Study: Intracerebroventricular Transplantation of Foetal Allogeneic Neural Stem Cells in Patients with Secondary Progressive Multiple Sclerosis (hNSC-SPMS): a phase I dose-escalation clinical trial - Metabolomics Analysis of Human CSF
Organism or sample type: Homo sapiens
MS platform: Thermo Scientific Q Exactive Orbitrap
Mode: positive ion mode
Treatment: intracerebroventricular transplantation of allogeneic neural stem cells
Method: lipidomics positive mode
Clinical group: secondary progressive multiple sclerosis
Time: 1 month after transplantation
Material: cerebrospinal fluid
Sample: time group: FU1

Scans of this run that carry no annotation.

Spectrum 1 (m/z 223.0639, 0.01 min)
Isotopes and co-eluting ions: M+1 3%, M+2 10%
strong (>30%): 223.064
medium (5-30%): 56.234 84.624 85.439 166.008 171.843

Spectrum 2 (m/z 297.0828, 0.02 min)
strong (>30%): 283.031
medium (5-30%): 69.103 83.068 197.904 214.108

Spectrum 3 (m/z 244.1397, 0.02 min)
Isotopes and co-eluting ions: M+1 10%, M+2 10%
strong (>30%): 119.019 137.030 142.035 160.046 161.066 179.076
medium (5-30%): 101.009 161.042
weak (<5%): 124.025 184.081

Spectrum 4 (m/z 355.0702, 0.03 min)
strong (>30%): 91.058 285.009
medium (5-30%): 163.856 211.996

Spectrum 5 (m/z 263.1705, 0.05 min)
strong (>30%): 119.019 137.030 161.066 179.077
medium (5-30%): 104.993 152.827 161.040

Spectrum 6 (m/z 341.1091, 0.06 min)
strong (>30%): 51.704 55.529 65.002 93.498 105.345 107.221 120.577 192.238 298.656 299.063

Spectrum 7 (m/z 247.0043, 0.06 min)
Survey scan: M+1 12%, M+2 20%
strong (>30%): 104.993
medium (5-30%): 59.363 59.811 72.673 89.780 94.720 116.289 119.587 193.826

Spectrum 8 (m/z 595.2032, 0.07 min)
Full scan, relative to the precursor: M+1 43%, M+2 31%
strong (>30%): 53.830 58.542 58.762 59.061 61.883 67.371 89.279 92.585 111.841 173.239

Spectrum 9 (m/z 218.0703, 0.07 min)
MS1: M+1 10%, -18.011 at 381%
strong (>30%): 72.908 98.976 116.987 134.997 139.832

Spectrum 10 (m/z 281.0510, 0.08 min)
strong (>30%): 66.894 67.023 70.928 86.113 228.154

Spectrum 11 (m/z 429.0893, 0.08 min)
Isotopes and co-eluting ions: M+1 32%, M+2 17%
strong (>30%): 83.943 89.238 92.959 114.202 124.544 137.402 145.994 222.735 279.662

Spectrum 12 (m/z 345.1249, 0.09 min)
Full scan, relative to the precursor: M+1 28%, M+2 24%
strong (>30%): 261.031
medium (5-30%): 69.987 74.878 96.056 97.038 169.044 275.985

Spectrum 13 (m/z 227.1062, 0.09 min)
strong (>30%): 121.017 139.027 144.032 162.043 163.063 181.074
medium (5-30%): 52.977 106.871 153.942 167.056

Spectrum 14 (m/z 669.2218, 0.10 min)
strong (>30%): 50.761 60.420 69.713 92.160 147.222 168.624 191.857 194.066 221.730 380.329

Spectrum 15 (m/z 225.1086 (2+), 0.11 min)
strong (>30%): 119.019 137.030 142.035 160.046 161.066 179.076
medium (5-30%): 101.009 227.040
weak (<5%): 124.025 184.082

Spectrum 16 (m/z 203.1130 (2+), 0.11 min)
strong (>30%): 119.019 137.030
medium (5-30%): 161.041 161.066 179.076
weak (<5%): 101.009 107.984 119.562 186.653 194.112

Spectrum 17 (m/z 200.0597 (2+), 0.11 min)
strong (>30%): 98.976 116.986 134.997
medium (5-30%): 114.983 132.993 153.007 153.967 158.013 176.983
weak (<5%): 135.050

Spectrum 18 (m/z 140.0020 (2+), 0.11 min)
strong (>30%): 98.976 116.986 134.997
medium (5-30%): 56.966 153.007
weak (<5%): 73.936 81.381 117.040 135.051 156.495

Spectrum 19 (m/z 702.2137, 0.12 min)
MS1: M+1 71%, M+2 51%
strong (>30%): 150.047 183.973 213.974 299.061 599.793 667.884 689.441

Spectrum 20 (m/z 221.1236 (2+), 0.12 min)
strong (>30%): 63.884 77.773 81.348 112.662 119.019 137.030 142.120 165.702

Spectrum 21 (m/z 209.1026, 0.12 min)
strong (>30%): 135.081 167.055
medium (5-30%): 128.041 149.024

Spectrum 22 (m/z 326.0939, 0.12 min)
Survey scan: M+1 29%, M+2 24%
strong (>30%): 261.030
medium (5-30%): 59.959 92.097 115.897 154.091 304.173

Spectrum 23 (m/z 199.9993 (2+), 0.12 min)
strong (>30%): 98.976 116.986 134.997 176.983
medium (5-30%): 132.994 135.050 153.007 153.967 158.013 176.022

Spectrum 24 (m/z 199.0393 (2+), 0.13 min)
strong (>30%): 98.976 116.986 134.996 175.985
medium (5-30%): 96.147 101.045 162.124 177.471 182.501 219.861

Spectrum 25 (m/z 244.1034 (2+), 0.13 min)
strong (>30%): 119.019 137.030 142.035 160.045 161.066 179.076
medium (5-30%): 101.009 184.082
weak (<5%): 124.025 161.041

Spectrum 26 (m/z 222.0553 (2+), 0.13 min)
strong (>30%): 98.976 116.986 134.996 158.013
medium (5-30%): 65.146 69.579 76.698 84.114 153.007 176.024

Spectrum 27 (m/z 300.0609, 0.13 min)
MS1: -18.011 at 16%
strong (>30%): 50.975 131.857 169.808 240.103 269.082

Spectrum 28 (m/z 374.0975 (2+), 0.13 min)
strong (>30%): 66.096 70.555 87.782 91.058 103.506 110.680 180.649 287.009

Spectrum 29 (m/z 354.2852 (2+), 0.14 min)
strong (>30%): 62.928 92.098 103.076 133.468 165.080
medium (5-30%): 88.629 94.756 124.677 129.294 148.432

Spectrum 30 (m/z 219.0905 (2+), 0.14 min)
strong (>30%): 98.976 116.986 134.996 153.006 176.984
medium (5-30%): 52.136 53.518 95.587 113.280

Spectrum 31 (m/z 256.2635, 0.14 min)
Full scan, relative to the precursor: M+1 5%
strong (>30%): 54.400 62.863 88.058 96.626 105.822 256.262

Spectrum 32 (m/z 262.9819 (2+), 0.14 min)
strong (>30%): 119.020 137.030 161.066 179.076
medium (5-30%): 72.854 90.417 104.993 187.369 206.434 251.331

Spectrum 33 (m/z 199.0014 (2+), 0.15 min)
strong (>30%): 116.972 116.986 134.997 175.985
medium (5-30%): 80.263 98.976 113.413 120.232 153.007 176.023

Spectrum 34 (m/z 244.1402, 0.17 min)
strong (>30%): 203.053
weak (<5%): 119.019 161.065 179.076

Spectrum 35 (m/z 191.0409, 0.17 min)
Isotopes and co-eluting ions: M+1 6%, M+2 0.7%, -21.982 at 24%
strong (>30%): 191.040
medium (5-30%): 173.030
weak (<5%): 62.983 167.055

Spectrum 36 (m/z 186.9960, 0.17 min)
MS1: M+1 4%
strong (>30%): 104.993

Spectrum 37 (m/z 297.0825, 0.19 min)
strong (>30%): 62.983 80.949 96.922 98.919 132.987 283.030
medium (5-30%): 82.945 228.813 233.085 281.050

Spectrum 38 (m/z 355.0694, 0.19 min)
strong (>30%): 62.983 80.949 91.058 96.922 178.899 180.896 191.040
medium (5-30%): 175.057 285.007 355.069

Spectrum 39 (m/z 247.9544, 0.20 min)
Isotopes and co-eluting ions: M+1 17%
strong (>30%): 82.946 104.993
medium (5-30%): 105.996 188.000
weak (<5%): 65.939 80.948

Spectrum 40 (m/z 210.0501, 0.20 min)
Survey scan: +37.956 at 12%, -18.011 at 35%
strong (>30%): 210.050
medium (5-30%): 51.052 87.957 139.180 140.164

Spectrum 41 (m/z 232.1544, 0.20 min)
strong (>30%): 191.040
medium (5-30%): 85.029 173.029
weak (<5%): 80.949 112.900 138.960 160.922 232.153

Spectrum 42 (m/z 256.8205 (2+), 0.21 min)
strong (>30%): 80.949 82.946
medium (5-30%): 138.907 140.904

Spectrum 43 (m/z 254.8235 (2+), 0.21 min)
strong (>30%): 80.949
medium (5-30%): 138.906

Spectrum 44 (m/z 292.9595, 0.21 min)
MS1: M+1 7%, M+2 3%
strong (>30%): 128.954

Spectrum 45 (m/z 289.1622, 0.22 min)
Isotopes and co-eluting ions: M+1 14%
strong (>30%): 149.019 289.162
medium (5-30%): 56.991 62.983 68.935

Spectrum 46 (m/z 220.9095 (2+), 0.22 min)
strong (>30%): 80.949
medium (5-30%): 104.993

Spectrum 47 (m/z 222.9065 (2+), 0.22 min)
strong (>30%): 80.949 82.946
medium (5-30%): 104.993 225.043
weak (<5%): 140.903

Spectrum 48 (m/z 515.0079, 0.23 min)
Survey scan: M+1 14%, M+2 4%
strong (>30%): 104.993 186.995 268.998
medium (5-30%): 128.954
weak (<5%): 80.949

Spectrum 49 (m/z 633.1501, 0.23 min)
strong (>30%): 80.949 104.993 128.954 186.995 244.954 246.951 268.999
medium (5-30%): 82.946 292.959 633.145

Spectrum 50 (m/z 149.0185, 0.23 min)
strong (>30%): 62.983
medium (5-30%): 105.922 124.105

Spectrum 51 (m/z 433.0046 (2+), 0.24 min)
strong (>30%): 104.993 186.995
medium (5-30%): 80.949 128.954 268.998
weak (<5%): 82.946

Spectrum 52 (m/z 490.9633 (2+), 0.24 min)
strong (>30%): 80.949 104.993 186.995 244.954
medium (5-30%): 128.954 162.951 268.998
weak (<5%): 82.946 198.862

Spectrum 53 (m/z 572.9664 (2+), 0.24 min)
strong (>30%): 80.949 104.993 128.954 186.995 244.954 268.998
medium (5-30%): 162.951 292.959
weak (<5%): 82.946 163.420

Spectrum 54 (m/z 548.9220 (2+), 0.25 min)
strong (>30%): 80.949 104.993 128.954 186.995 244.954
medium (5-30%): 82.946 162.951 198.862 256.820 268.998

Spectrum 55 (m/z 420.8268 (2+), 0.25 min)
strong (>30%): 80.949 104.993
medium (5-30%): 82.946 128.954 162.951 186.995 198.862 220.910 222.906 244.954

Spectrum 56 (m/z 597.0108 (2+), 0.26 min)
strong (>30%): 104.993 128.954 186.995 268.998
medium (5-30%): 80.949 82.946 191.040 220.910 222.907 292.960

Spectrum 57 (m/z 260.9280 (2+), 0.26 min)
strong (>30%): 82.946 96.922
medium (5-30%): 62.983 80.949 120.967

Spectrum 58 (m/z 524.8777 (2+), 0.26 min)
strong (>30%): 80.949 104.993 128.954 186.995 244.954
medium (5-30%): 155.446 162.951 220.910 268.999
weak (<5%): 287.491

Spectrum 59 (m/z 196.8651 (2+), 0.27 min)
strong (>30%): 80.949

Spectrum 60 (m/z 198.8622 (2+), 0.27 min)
strong (>30%): 80.949 82.946

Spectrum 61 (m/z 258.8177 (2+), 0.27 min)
strong (>30%): 80.949 82.946
medium (5-30%): 140.904 154.969

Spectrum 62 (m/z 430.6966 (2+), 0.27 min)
strong (>30%): 80.949
medium (5-30%): 82.946 138.906 196.865 198.862 254.824 256.821
weak (<5%): 140.903

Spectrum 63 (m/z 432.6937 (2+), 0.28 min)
strong (>30%): 80.949 82.946 104.993 186.995
medium (5-30%): 138.907 140.903 196.865 198.862 256.821 268.998

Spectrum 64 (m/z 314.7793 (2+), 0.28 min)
strong (>30%): 80.949
medium (5-30%): 82.946 138.906 198.862
weak (<5%): 140.904 196.865

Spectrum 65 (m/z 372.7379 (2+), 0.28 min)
strong (>30%): 80.949
medium (5-30%): 82.946 91.058 138.907 140.903 196.865 198.862
weak (<5%): 256.821

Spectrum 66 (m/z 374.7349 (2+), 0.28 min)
strong (>30%): 80.949 82.946
medium (5-30%): 128.954 138.906 140.904 196.866 198.862 200.859
weak (<5%): 256.821

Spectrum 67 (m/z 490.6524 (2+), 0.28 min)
strong (>30%): 80.949 104.993 186.995
medium (5-30%): 82.946 138.906 196.865 198.862 244.954 256.821 268.999

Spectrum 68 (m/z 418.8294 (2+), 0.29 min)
strong (>30%): 80.949 104.993
medium (5-30%): 138.907 162.951 186.996 196.865 220.910 244.954
weak (<5%): 128.954

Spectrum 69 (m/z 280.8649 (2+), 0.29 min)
strong (>30%): 80.949 82.946
medium (5-30%): 104.993
weak (<5%): 140.903 164.921 212.972

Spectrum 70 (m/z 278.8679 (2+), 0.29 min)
strong (>30%): 80.949
medium (5-30%): 104.993
weak (<5%): 138.906

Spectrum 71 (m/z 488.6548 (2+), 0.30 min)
strong (>30%): 80.949 196.865
medium (5-30%): 82.946 135.003 138.907 140.904 198.862 254.824 256.820
weak (<5%): 149.018

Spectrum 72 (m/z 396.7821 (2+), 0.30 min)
strong (>30%): 80.949
medium (5-30%): 82.946 104.993 138.907 140.904 196.865 198.862 220.909 222.906

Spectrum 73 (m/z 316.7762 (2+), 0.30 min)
strong (>30%): 80.949 82.946
medium (5-30%): 140.904 154.969 198.862
weak (<5%): 136.048 138.907 200.859 212.972 238.951

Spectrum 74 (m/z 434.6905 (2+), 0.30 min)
strong (>30%): 80.949 82.946 96.923
medium (5-30%): 62.983 104.993 128.954 140.904 178.900 198.862 200.859

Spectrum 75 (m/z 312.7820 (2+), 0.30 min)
strong (>30%): 80.949
medium (5-30%): 62.983 135.003 138.907 149.019 196.865

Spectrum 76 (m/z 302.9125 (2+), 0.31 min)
strong (>30%): 80.949 104.993 128.954
medium (5-30%): 163.034
weak (<5%): 62.983 186.996 244.954

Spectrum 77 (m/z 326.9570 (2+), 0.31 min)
strong (>30%): 80.949 104.993 128.954
medium (5-30%): 162.951 163.034 186.996 244.954
weak (<5%): 62.983

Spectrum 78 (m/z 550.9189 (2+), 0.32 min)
strong (>30%): 80.949 82.946 104.993 128.954 186.995 244.954 246.951
medium (5-30%): 96.922 162.951 268.998

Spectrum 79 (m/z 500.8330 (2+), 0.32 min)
strong (>30%): 80.949 104.993 128.954 244.954
medium (5-30%): 162.951 186.995 220.910
weak (<5%): 196.864 238.481 282.849

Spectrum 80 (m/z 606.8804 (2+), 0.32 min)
strong (>30%): 80.949 104.993 128.954 186.995 244.954
medium (5-30%): 162.951 220.910 256.820 268.914 268.998

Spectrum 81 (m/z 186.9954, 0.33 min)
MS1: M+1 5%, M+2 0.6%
strong (>30%): 104.993

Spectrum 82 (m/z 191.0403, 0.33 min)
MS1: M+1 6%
strong (>30%): 191.040
medium (5-30%): 173.030
weak (<5%): 62.983 167.056

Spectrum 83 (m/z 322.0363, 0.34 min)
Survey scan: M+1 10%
strong (>30%): 158.030
medium (5-30%): 104.993 240.033
weak (<5%): 80.949 299.063

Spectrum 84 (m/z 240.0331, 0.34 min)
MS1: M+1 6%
strong (>30%): 158.030
medium (5-30%): 80.949
weak (<5%): 82.946

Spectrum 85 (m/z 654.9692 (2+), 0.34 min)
strong (>30%): 104.993 128.954 186.995 244.954 268.998
medium (5-30%): 80.949 162.951 268.915 292.960
weak (<5%): 268.970

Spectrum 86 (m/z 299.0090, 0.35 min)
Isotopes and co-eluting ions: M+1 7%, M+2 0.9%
strong (>30%): 135.003
weak (<5%): 62.983 104.993

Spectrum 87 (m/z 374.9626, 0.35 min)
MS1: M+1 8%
strong (>30%): 128.954

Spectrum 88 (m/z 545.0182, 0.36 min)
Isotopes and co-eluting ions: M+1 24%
strong (>30%): 128.954 135.003
medium (5-30%): 62.983 104.993 186.995 292.962 299.008 315.091 342.700 394.783

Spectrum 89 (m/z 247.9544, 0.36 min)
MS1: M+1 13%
strong (>30%): 82.946 104.993 105.996
weak (<5%): 58.899 89.030

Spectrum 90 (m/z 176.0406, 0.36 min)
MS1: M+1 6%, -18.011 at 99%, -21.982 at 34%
strong (>30%): 134.019 176.041
medium (5-30%): 58.089 60.900 62.983 86.994 117.130 135.003 143.007 158.030

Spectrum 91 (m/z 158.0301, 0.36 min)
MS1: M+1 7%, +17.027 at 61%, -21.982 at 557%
strong (>30%): 158.030
medium (5-30%): 59.084 59.934 74.005 129.054 137.058 140.107

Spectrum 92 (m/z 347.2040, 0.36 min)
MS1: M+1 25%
strong (>30%): 347.204
medium (5-30%): 62.983 102.906 174.033 267.175 273.329

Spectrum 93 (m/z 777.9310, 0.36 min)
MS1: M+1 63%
strong (>30%): 79.969 86.867 103.058 104.993 169.944 315.286 421.287 712.964

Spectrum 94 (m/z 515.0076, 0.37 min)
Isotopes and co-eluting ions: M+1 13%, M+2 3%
strong (>30%): 104.993 186.995 268.998
medium (5-30%): 128.954

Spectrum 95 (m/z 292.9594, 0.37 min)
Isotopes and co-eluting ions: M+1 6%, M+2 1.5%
strong (>30%): 128.954

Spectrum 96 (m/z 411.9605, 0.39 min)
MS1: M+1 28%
strong (>30%): 82.946 104.993
medium (5-30%): 105.996 128.954 140.029 141.951 156.163 186.995 238.862

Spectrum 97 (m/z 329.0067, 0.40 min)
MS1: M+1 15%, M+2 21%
strong (>30%): 104.993
medium (5-30%): 78.956 82.945 128.954 186.995 247.004

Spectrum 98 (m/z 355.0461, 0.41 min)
strong (>30%): 91.058 191.040 191.077
medium (5-30%): 62.982 80.949 128.953 138.844 153.849 159.866 285.010

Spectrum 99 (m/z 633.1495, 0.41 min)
strong (>30%): 104.993 128.954 633.144
medium (5-30%): 85.991 158.874 278.075

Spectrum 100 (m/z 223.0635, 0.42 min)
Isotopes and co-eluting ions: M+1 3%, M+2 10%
strong (>30%): 80.949 82.946 223.064
medium (5-30%): 91.058 104.993 207.032
weak (<5%): 63.077 73.048 191.001 209.011
